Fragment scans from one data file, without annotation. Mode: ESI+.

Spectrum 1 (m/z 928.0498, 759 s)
Peak m/z	int
843.0694	39
861.4979	122
862.0262	44
905.0063	37
918.3029	41
919.1752	76
922.3830	33
923.0820	56
925.1304	50
928.0477	999

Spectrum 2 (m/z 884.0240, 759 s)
Peak m/z	int
124.0734	43
153.0518	41
307.2477	41
475.7894	40
815.1715	47
816.9899	48
817.4855	102
817.9899	146
818.4863	72
884.0240	999

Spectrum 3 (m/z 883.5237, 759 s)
Peak m/z	int
817.4755	43
817.9854	64
818.4798	40
834.4517	34
843.0015	50
868.5571	25
869.5061	36
879.8441	25
880.5054	27
883.5203	999

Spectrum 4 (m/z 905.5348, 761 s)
Peak m/z	int
375.1936	39
798.4774	32
839.4800	41
839.9941	82
870.7269	29
872.1953	37
879.9460	46
882.5245	37
895.1141	77
905.5350	999

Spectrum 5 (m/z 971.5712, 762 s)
Peak m/z	int
852.5060	42
880.5116	49
904.5107	72
905.0169	75
905.5282	166
906.0271	157
906.5515	79
907.0513	45
956.7025	55
971.5682	999

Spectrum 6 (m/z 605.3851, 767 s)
Peak m/z	int
57.0712	36
108.0945	52
133.0845	36
238.1668	36
323.2629	71
596.3970	35
597.0082	48
601.6948	38
603.6592	51
605.3803	999

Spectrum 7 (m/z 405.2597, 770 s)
Peak m/z	int
396.2799	6
405.2596	999

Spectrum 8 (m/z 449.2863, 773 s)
Peak m/z	int
71.0772	13
111.0361	17
283.9413	7
327.2563	10
393.1053	7
449.2855	999

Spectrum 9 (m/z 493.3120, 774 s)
Peak m/z	int
97.1002	14
149.0214	72
257.2330	15
402.2499	11
402.3177	8
447.2255	6
453.1726	19
475.4190	37
493.3125	999

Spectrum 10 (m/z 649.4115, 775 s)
Peak m/z	int
87.0435	101
138.1379	82
323.2596	111
609.0112	104
632.6971	130
638.7514	131
640.0679	85
645.7427	106
646.0512	86
649.4105	999

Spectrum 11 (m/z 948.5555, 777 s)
Peak m/z	int
133.0833	27
421.2496	19
561.3923	22
882.5127	55
883.0356	86
883.4930	30
913.5420	21
940.0568	19
944.9565	30
948.5513	999

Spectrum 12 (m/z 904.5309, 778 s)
Peak m/z	int
113.0555	17
133.0845	17
657.3663	15
822.7974	17
838.4941	35
838.9928	88
859.4353	15
863.4672	24
872.1738	25
904.5291	999

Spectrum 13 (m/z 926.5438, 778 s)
Peak m/z	int
133.0840	24
323.2538	72
324.2575	42
655.3272	22
858.4857	22
860.5118	123
860.9949	92
861.4877	69
861.9880	32
926.5386	999

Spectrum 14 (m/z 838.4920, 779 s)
Peak m/z	int
279.2184	32
323.2577	42
633.0571	32
756.3779	40
772.4293	34
772.9507	89
785.3326	28
806.4310	49
830.2883	48
838.4841	999

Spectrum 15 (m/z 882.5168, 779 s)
Peak m/z	int
133.0843	100
279.2365	48
283.1611	59
324.2569	45
711.2314	51
733.8859	44
816.9756	94
817.4634	77
864.4967	62
882.5093	999

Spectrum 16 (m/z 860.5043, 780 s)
Peak m/z	int
177.1177	17
323.2557	53
412.0909	23
706.0729	39
794.4753	66
794.9368	33
804.4739	20
814.3969	16
853.5905	34
860.5054	999

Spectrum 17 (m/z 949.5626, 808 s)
Peak m/z	int
133.0780	100
437.1131	100
824.7108	40
882.0330	47
883.5198	349
884.0038	135
884.2775	63
884.5161	149
916.4195	60
949.5621	999

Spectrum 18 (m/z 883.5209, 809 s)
Peak m/z	int
314.9153	24
344.8462	28
459.2624	24
573.7458	25
816.9761	21
817.4848	236
817.9877	47
818.4755	53
841.0847	25
883.5241	999

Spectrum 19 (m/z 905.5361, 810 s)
Peak m/z	int
147.1137	16
235.9476	15
824.0217	18
838.9540	19
839.4951	47
839.9929	55
878.1218	19
895.1804	23
900.8712	21
905.5322	999

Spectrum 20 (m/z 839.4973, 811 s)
Peak m/z	int
75.0639	42
131.0661	44
153.0846	77
265.1743	56
772.4304	67
772.9391	47
773.4641	61
773.9686	152
815.0095	77
839.4878	999

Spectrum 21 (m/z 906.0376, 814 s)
Peak m/z	int
155.1938	56
176.1287	24
179.0609	27
522.7936	26
839.4899	96
839.9928	92
840.4836	35
897.5264	61
901.1403	37
906.0344	999

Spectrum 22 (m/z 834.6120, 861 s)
Peak m/z	int
57.0708	32
71.0830	26
89.0586	67
133.0813	37
268.1783	31
701.1758	30
817.6006	26
826.5089	38
829.4203	42
834.6073	999

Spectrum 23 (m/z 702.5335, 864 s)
Peak m/z	int
89.0542	44
99.1131	60
133.0844	54
177.1239	34
221.1335	84
569.3062	56
659.3675	46
685.4964	107
686.4888	46
702.5333	999

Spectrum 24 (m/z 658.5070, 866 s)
Peak m/z	int
71.0821	49
89.0568	132
133.0826	164
134.0776	69
177.1100	79
459.2769	91
460.2818	119
641.4720	132
653.0458	43
658.5055	999

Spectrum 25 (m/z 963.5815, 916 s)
Peak m/z	int
89.0572	50
131.0673	36
133.0845	63
309.2760	29
310.2812	42
897.5374	322
898.0461	434
898.5489	174
898.9957	33
963.5765	999

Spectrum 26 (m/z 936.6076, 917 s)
Peak m/z	int
133.0838	187
285.1250	68
309.2807	114
928.0668	194
928.6129	209
929.0960	76
929.6104	110
930.5660	83
931.0463	131
936.6042	999

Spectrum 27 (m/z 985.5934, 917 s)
Peak m/z	int
89.0580	23
179.0967	20
309.2836	19
867.7910	25
877.0502	25
888.4923	30
919.5415	280
920.0414	174
920.5671	77
985.5902	999

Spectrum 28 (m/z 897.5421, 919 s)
Peak m/z	int
87.0421	23
133.0806	17
309.2760	21
757.0035	16
831.4812	134
831.9966	82
832.5162	53
833.0306	27
893.5671	16
897.5383	999

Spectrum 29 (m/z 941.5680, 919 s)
Peak m/z	int
89.0578	25
135.0887	20
309.2774	24
310.2773	22
793.4763	19
875.5093	166
876.0303	70
876.5385	70
877.0403	30
941.5651	999

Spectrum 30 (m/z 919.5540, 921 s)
Peak m/z	int
133.0922	30
155.1007	36
221.1444	23
787.4482	24
819.7388	28
853.5029	102
853.9942	79
854.5057	51
914.7758	35
919.5504	999

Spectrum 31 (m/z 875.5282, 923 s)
Peak m/z	int
177.1092	26
309.2848	86
310.2809	27
338.9422	21
740.6983	28
809.4860	82
809.9940	114
810.4749	27
810.9612	27
875.5267	999

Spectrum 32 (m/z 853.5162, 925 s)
Peak m/z	int
177.1115	29
205.1101	35
221.1308	38
309.2775	115
490.2583	31
639.3433	23
787.9809	65
797.7880	31
847.7538	27
853.5102	999

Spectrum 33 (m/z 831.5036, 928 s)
Peak m/z	int
117.0855	34
133.0809	17
765.4597	183
765.9499	83
766.4570	64
766.9119	18
787.0851	25
816.4770	21
821.2636	34
831.4978	999

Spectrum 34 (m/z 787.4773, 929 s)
Peak m/z	int
89.0564	44
110.0596	30
133.0831	36
175.1147	32
309.2709	68
340.2255	27
721.4323	225
721.9238	93
722.4213	50
787.4688	999

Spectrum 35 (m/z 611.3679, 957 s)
Peak m/z	int
89.0599	15
152.9286	6
309.2672	10
415.2407	38
552.9293	24
602.4656	12
611.3690	999

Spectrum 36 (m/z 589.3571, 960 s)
Peak m/z	int
59.9937	17
107.9623	66
134.0860	17
285.2740	21
307.2282	17
474.0313	33
534.2141	29
545.3973	28
580.8760	29
589.3524	999

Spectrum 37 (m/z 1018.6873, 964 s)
Peak m/z	int
59.0484	70
87.0421	166
89.0540	142
97.0608	94
133.0830	213
137.0613	81
177.0998	45
283.2634	999
284.2640	321
287.1516	92

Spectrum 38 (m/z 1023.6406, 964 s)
Peak m/z	int
153.0496	9
286.1264	9
547.3150	27
629.9694	8
949.0153	16
986.8089	21
994.7053	6
1023.6370	999

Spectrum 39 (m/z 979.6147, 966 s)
Peak m/z	int
432.2728	8
656.3497	14
710.0137	7
770.2560	10
827.8907	5
897.8110	24
912.3421	8
941.6788	13
979.6132	999

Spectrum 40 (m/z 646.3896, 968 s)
Peak m/z	int
89.0555	6
100.0490	6
133.0890	5
219.1267	8
309.2750	10
310.2762	10
549.2844	6
613.3040	6
623.3402	7
646.3882	999

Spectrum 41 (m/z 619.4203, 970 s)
Peak m/z	int
111.0367	70
133.0794	76
309.2768	999
310.2805	223
315.6815	79
610.8995	152
611.3954	74
613.3911	260
613.9100	95
619.4166	329

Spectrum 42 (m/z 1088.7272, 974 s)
Peak m/z	int
87.0440	45
89.0591	201
99.0407	34
133.0842	191
155.0699	48
177.1105	76
309.2748	999
310.2790	250
311.2838	45
353.2975	52

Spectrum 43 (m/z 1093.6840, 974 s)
Peak m/z	int
1093.6821	999
1094.1344	11

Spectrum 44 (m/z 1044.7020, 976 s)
Peak m/z	int
90.0628	44
133.0820	65
177.1017	41
309.2782	587
310.2770	200
353.2933	69
1027.6760	123
1028.6736	170
1031.7070	68
1044.7010	999

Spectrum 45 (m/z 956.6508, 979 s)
Peak m/z	int
89.0602	48
133.0872	77
309.2780	829
310.2845	191
349.1809	40
353.3059	35
939.6196	217
940.6297	148
941.6277	35
956.6480	999

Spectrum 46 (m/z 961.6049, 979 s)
Peak m/z	int
961.6064	999

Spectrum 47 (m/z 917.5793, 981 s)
Peak m/z	int
763.3964	5
917.5776	999

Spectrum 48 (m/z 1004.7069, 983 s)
Peak m/z	int
89.0577	35
97.0946	11
133.0930	21
221.1430	12
265.1622	14
309.2798	119
310.2767	29
979.5376	16
987.6895	13
1004.7043	999

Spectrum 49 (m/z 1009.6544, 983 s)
Peak m/z	int
307.2578	6
873.5476	195
873.8392	5
874.5485	113
875.5627	49
876.5710	12
1009.6605	999

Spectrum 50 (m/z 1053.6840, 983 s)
Peak m/z	int
917.5739	106
918.5850	53
919.5955	8
920.6038	7
978.1270	9
1053.6837	999

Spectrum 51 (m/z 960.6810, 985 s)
Peak m/z	int
87.0405	39
89.0581	118
133.0824	115
177.1128	40
309.2776	550
310.2798	126
335.2934	34
943.6559	121
944.6577	96
960.6777	999

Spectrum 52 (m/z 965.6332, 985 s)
Peak m/z	int
393.0557	7
829.5278	88
830.5306	56
831.5212	23
832.5235	6
965.6345	999

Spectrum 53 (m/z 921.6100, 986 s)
Peak m/z	int
785.5021	114
786.5061	65
787.4988	23
788.5036	5
921.6098	999

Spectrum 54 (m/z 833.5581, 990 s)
Peak m/z	int
133.0775	5
697.4284	5
833.5580	999

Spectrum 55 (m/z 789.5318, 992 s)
Peak m/z	int
789.5308	999
789.8726	8
789.9867	9

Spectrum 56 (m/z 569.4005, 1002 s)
Peak m/z	int
569.3996	999
569.8727	8

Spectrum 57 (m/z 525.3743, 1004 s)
Peak m/z	int
327.2010	6
525.3735	999

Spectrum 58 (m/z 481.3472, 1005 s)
Peak m/z	int
481.3476	999

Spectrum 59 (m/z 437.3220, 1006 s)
Peak m/z	int
422.3661	8
437.3214	999

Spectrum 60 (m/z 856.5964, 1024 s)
Peak m/z	int
73.0278	272
166.0819	360
171.1464	197
206.1175	224
309.2780	999
310.2806	380
797.4229	359
812.4818	229
825.9146	276
831.2307	361

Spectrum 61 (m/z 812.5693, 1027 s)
Peak m/z	int
73.0289	60
205.1111	17
277.2005	24
309.2775	160
655.3453	47
745.4561	40
748.4624	24
756.4757	20
807.7523	48
812.5651	999

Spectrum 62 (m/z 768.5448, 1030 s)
Peak m/z	int
73.0260	54
205.1026	29
309.2809	120
310.2891	43
353.3015	42
656.9713	22
723.4911	32
737.9102	31
741.4423	31
768.5422	999

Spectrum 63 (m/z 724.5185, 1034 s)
Peak m/z	int
73.0259	52
133.0814	34
165.1201	31
177.1097	31
309.2785	999
310.2821	237
311.2706	80
335.2816	42
354.3059	26
724.5123	525

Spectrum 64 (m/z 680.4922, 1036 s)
Peak m/z	int
73.0266	126
89.0583	32
133.0885	63
177.1124	26
205.1015	38
309.2778	999
310.2794	284
311.2877	52
336.2890	24
680.4885	393

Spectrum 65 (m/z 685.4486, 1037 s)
Peak m/z	int
73.0265	23
97.1012	60
296.2186	57
479.0930	24
549.2294	34
571.6885	33
598.9453	27
670.4163	36
681.0873	48
685.4457	999

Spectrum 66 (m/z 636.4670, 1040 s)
Peak m/z	int
73.0283	14
83.0824	21
228.1435	21
309.2757	459
310.2793	90
311.2848	35
335.2887	15
591.4452	22
592.4481	25
636.4638	999

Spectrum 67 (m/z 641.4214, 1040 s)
Peak m/z	int
88.0717	12
89.0573	25
350.9012	32
402.8711	7
460.2246	11
573.8589	12
582.8499	6
625.8322	24
632.3485	16
641.4223	999

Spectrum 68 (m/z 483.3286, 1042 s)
Peak m/z	int
89.0546	947
95.0827	391
117.0895	600
131.0759	999
133.0812	940
158.9573	538
283.1722	544
284.1651	558
346.8270	694
360.2098	310

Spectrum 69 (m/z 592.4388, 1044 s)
Peak m/z	int
73.0266	126
74.0375	46
93.0701	26
177.1074	37
205.1005	29
309.2787	999
310.2800	306
310.7716	27
311.2780	80
592.4323	118

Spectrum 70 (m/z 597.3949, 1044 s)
Peak m/z	int
415.2419	8
597.3954	999

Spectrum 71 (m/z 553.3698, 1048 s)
Peak m/z	int
553.3683	999

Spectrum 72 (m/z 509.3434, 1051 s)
Peak m/z	int
311.2855	6
509.3425	999

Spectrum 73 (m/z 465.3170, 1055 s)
Peak m/z	int
60.0453	12
69.0645	5
81.0685	18
147.1155	10
161.0942	13
283.1758	21
465.3146	999

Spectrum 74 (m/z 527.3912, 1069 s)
Peak m/z	int
59.0496	188
217.9063	284
229.1532	999
242.8743	592
373.9504	533
471.8580	487
521.7426	152

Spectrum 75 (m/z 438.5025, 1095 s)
Peak m/z	int
57.0661	21
214.2402	27
242.2921	14
321.1157	21
438.5023	999

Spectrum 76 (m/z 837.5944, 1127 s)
Peak m/z	int
84.0840	25
95.0821	36
111.1117	18
301.1158	320
302.1164	75
303.1164	25
537.4872	655
538.4872	190
539.4871	73
837.5911	999

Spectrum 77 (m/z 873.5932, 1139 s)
Peak m/z	int
405.1341	271
560.2547	445
617.3143	516
631.3267	999
645.3702	299
659.3415	417
721.4958	261
744.3996	489
783.4825	331
834.4061	289

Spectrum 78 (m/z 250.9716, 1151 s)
Peak m/z	int
74.9309	49
115.9579	610
116.9611	64
117.9585	999
156.9811	38
188.0663	37
192.1341	39
209.9435	79
211.9439	430
212.9413	51

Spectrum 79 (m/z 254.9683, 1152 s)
Peak m/z	int
92.9614	190
101.9577	352
119.9549	400
120.9515	183
121.9514	166
136.1130	187
141.9793	284
210.0753	168
213.9450	999
215.9422	310

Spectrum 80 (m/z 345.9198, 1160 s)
Peak m/z	int
64.0157	685
89.0638	212
135.1172	847
158.9594	242
172.9988	272
174.9975	270
229.9413	803
264.9151	251
288.9984	220
303.1141	999

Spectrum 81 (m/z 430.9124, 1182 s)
Peak m/z	int
64.0123	107
120.0401	34
133.0783	64
158.9599	999
160.9592	61
175.0806	104
308.2476	68
369.2572	34
369.3155	65
430.9174	41

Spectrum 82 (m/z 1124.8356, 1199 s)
Peak m/z	int
89.0564	98
94.0722	80
133.0886	89
283.2592	161
307.2611	295
309.2779	999
310.2775	239
323.2560	161
324.2615	86
325.2570	71

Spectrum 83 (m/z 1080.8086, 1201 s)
Peak m/z	int
89.0567	179
95.0855	61
125.0938	77
133.0897	95
307.2690	229
309.2791	999
310.2820	241
323.2583	144
325.2753	121
353.3032	61

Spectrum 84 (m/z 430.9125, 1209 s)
Peak m/z	int
58.0596	61
64.0136	52
129.0499	30
158.9621	999
161.9988	52
216.9625	28
311.1615	56
343.9142	41
350.9819	51

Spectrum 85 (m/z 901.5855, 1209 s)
Peak m/z	int
109.0267	57
127.0381	61
347.0968	82
405.1394	112
645.3427	661
646.3442	293
647.3514	66
659.3596	424
660.3624	220
901.5828	999

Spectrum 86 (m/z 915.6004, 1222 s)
Peak m/z	int
85.0267	47
347.0933	37
405.1341	79
645.3448	535
646.3472	211
647.3481	61
673.3730	299
674.3824	79
675.3699	67
915.5999	999

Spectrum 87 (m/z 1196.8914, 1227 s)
Peak m/z	int
109.0965	68
183.1371	69
200.1345	67
307.2634	282
308.2562	78
309.2776	999
310.2806	322
311.2949	73
325.2736	324
326.2828	71

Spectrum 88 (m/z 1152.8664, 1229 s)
Peak m/z	int
69.0666	56
83.0840	52
89.0568	121
109.0957	42
199.1301	53
307.2622	198
309.2762	999
310.2788	185
325.2678	156
326.2763	47

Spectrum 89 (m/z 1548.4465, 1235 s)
Peak m/z	int
223.1609	521
299.0680	548
342.0097	999
356.0614	440
373.1009	764
374.0913	541
397.3325	694
689.5095	407
989.6478	746
1005.6995	531

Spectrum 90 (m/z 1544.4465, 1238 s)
Peak m/z	int
221.0843	401
281.0443	374
282.0447	220
321.2520	304
341.0076	309
355.0715	999
415.0359	231
429.0768	412
445.1007	257
953.3710	203

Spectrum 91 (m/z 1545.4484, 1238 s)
Peak m/z	int
283.0430	532
297.1030	717
304.9745	427
341.0104	576
355.0712	876
357.0600	884
371.1001	999
372.1018	454
429.0901	573
447.1090	464

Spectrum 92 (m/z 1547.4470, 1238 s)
Peak m/z	int
73.0464	380
180.4341	374
355.0677	907
356.0707	488
371.1117	999
372.1001	970
373.0821	377
433.0706	419
447.8812	503
744.5979	664

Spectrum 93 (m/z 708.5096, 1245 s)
Peak m/z	int
495.2638	156
551.3245	220
552.3273	101
607.3895	525
608.3907	250
609.3947	62
663.4517	999
664.4542	590
665.4575	162
708.5089	124

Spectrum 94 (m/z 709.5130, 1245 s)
Peak m/z	int
496.2574	14
551.3192	24
552.3311	43
607.3896	22
608.3911	105
609.4042	21
664.4551	527
665.4604	194
666.4550	39
709.5110	999

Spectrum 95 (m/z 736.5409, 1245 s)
Peak m/z	int
74.0955	999
75.0977	63
736.5403	967

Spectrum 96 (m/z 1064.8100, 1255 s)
Peak m/z	int
81.0678	38
117.0879	43
133.0850	50
291.2635	42
307.2629	93
309.2755	280
325.2667	80
382.2108	55
1047.7446	49
1064.8134	999

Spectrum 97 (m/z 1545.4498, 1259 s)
Peak m/z	int
73.0426	263
85.8409	312
283.0552	342
340.9981	295
355.0594	802
356.3034	261
371.0877	999
431.0560	242
432.0788	236
448.1176	386

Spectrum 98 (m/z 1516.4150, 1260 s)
Peak m/z	int
281.0518	469
341.0148	261
355.0662	999
356.0689	200
371.0991	780
372.1001	253
429.0841	800
430.0852	233
445.1170	380
503.1113	203

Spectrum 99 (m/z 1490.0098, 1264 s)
Peak m/z	int
156.0864	430
259.1871	613
283.2608	430
336.2939	670
505.3567	410
550.2751	999
590.3535	608
624.3848	691
659.5627	394
994.4698	453

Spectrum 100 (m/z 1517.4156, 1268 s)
Peak m/z	int
221.0812	363
281.0494	346
341.0093	295
355.0696	999
356.0711	344
357.0610	330
371.0984	682
372.1007	281
429.0882	529
430.0861	271

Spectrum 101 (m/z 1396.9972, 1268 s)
Peak m/z	int
55.0521	28
89.0588	37
99.0432	32
155.0652	53
189.1036	27
283.2629	88
309.2785	999
310.2793	192
311.2814	29
335.2961	27

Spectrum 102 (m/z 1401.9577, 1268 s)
Peak m/z	int
184.1094	476
283.2545	999
309.2731	622
310.2754	482
339.2262	251
351.2900	252
551.4133	313
585.4727	241
899.6699	270
903.6941	352

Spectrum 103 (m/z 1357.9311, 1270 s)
Peak m/z	int
159.9666	516
227.1163	403
296.1909	359
309.2719	999
310.2856	578
336.2921	443
353.2837	382
379.2542	405
395.8741	719
1033.4133	411

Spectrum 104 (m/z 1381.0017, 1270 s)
Peak m/z	int
87.0418	63
89.0565	81
133.0898	46
140.0728	34
309.2777	999
310.2821	209
311.2824	131
335.3034	35
353.3066	44
842.7129	35

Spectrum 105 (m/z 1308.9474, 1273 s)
Peak m/z	int
89.0577	42
117.0904	30
133.0836	28
283.2595	94
284.2692	31
309.2769	999
310.2791	253
311.2804	37
327.2837	27
353.3047	40

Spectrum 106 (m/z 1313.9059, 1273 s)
Peak m/z	int
89.0566	185
111.0395	404
156.0717	111
309.2698	999
310.2906	320
985.5496	231
1031.6650	141
1034.0226	134
1076.1675	297
1084.1707	112

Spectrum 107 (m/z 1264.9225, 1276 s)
Peak m/z	int
83.0495	31
83.0817	47
85.0978	25
155.0653	50
283.2624	56
309.2764	999
310.2814	271
353.2948	26
477.0996	25
1082.0480	25

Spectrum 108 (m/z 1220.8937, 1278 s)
Peak m/z	int
89.0572	21
283.2617	59
284.2621	23
309.2769	999
310.2816	249

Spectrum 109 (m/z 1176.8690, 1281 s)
Peak m/z	int
83.0477	21
87.0412	48
89.0582	22
99.0425	32
111.0424	21
125.0585	25
283.2592	42
309.2778	999
310.2799	281
311.2832	51

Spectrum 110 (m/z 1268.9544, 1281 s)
Peak m/z	int
89.0599	28
283.2635	26
309.2769	999
310.2817	268
311.2891	33
335.2935	27
353.3030	53

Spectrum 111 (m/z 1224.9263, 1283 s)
Peak m/z	int
81.0691	21
133.0859	24
309.2771	999
310.2797	270
311.2825	32
335.2943	20
353.3036	31

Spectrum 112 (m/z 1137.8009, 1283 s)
Peak m/z	int
127.0641	61
133.0849	89
134.0890	97
309.2742	999
310.2793	363
323.2621	71
855.5388	57
934.1094	76
955.6060	105
999.6067	64

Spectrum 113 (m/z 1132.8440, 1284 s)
Peak m/z	int
89.0578	27
95.0816	21
99.0414	29
283.2636	38
309.2769	999
310.2802	259
311.2850	25

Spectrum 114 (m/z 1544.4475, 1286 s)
Peak m/z	int
72.0771	155
267.0028	121
341.0217	292
343.0049	272
355.0677	999
356.0587	351
360.8250	115
429.0872	324
431.0884	190
578.8422	162

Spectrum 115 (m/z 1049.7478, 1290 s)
Peak m/z	int
311.2837	11
528.2723	5
670.4607	5
866.7754	12
897.7338	7
913.7253	12
1039.7955	5
1040.3192	5
1049.7484	999

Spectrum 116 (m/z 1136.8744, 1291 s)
Peak m/z	int
309.2779	999
310.2799	262
311.2848	31
353.3023	20

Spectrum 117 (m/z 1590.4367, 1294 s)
Peak m/z	int
221.0852	215
223.0693	157
281.0504	601
341.0144	484
355.0704	999
356.0738	533
371.0962	395
429.0830	797
430.0902	260
503.0983	161

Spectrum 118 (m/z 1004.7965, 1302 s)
Peak m/z	int
309.2783	999
310.2805	235
311.2825	27
353.3015	21
1004.7981	22
